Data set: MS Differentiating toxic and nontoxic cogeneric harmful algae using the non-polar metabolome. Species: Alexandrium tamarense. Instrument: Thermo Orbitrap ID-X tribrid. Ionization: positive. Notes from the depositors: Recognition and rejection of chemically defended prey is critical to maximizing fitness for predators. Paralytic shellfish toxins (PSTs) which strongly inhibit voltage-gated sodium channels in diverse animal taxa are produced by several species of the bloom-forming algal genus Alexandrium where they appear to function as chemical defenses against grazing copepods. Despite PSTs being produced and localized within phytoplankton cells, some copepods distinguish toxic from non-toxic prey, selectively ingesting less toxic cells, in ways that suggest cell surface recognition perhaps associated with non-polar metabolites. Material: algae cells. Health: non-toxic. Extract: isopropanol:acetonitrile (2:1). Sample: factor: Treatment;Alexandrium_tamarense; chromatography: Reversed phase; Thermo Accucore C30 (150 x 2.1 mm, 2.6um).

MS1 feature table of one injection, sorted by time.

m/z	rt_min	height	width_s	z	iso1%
674.536	3.65	2.9e5	7	-	-
698.499	3.66	1.8e6	4	1	51
966.682	3.66	1.7e6	4	1	68
768.577	3.66	1.1e6	4	1	58
726.531	3.66	9.9e5	4	1	53
782.593	3.66	6.0e5	3	1	46
680.525	3.67	2.6e6	3	1	53
795.573	3.67	1.3e6	5	1	56
892.594	3.67	4.7e5	4	1	51
635.467	3.67	4.3e5	3	1	36
669.449	3.67	3.9e5	5	-	-
786.624	3.67	3.7e5	3	1	68
889.576	3.67	3.3e5	5	-	-
338.342	3.67	3.1e5	10	-	-
851.599	3.68	6.9e5	3	-	-
1315.909	3.68	5.4e5	4	1	92
692.525	3.68	4.6e5	4	-	-
670.453	3.68	3.1e5	4	-	-
664.494	3.69	2.3e6	5	1	45
411.431	3.69	6.5e5	4	1	30
849.583	3.69	5.2e5	7	1	56
512.504	3.69	3.5e5	5	1	40
641.457	3.70	7.3e5	3	1	38
692.567	3.70	6.0e5	4	1	47
956.631	3.70	3.4e5	3	1	45
659.467	3.71	1.3e6	4	1	47
492.405	3.71	6.6e5	8	1	41
331.227	3.71	4.7e5	3	1	33
749.437	3.71	4.0e5	4	1	57
836.555	3.71	3.9e5	4	-	-
1339.909	3.72	2.2e6	3	1	94
703.505	3.72	1.8e6	6	1	42
697.423	3.72	1.4e6	4	1	42
436.342	3.72	1.1e6	9	-	-
865.638	3.72	6.1e5	4	1	55
760.588	3.72	5.3e5	4	1	53
688.491	3.72	5.2e5	4	1	52
640.588	3.72	5.0e5	3	1	39
385.274	3.72	4.2e5	3	1	17
718.541	3.72	2.9e5	5	1	65
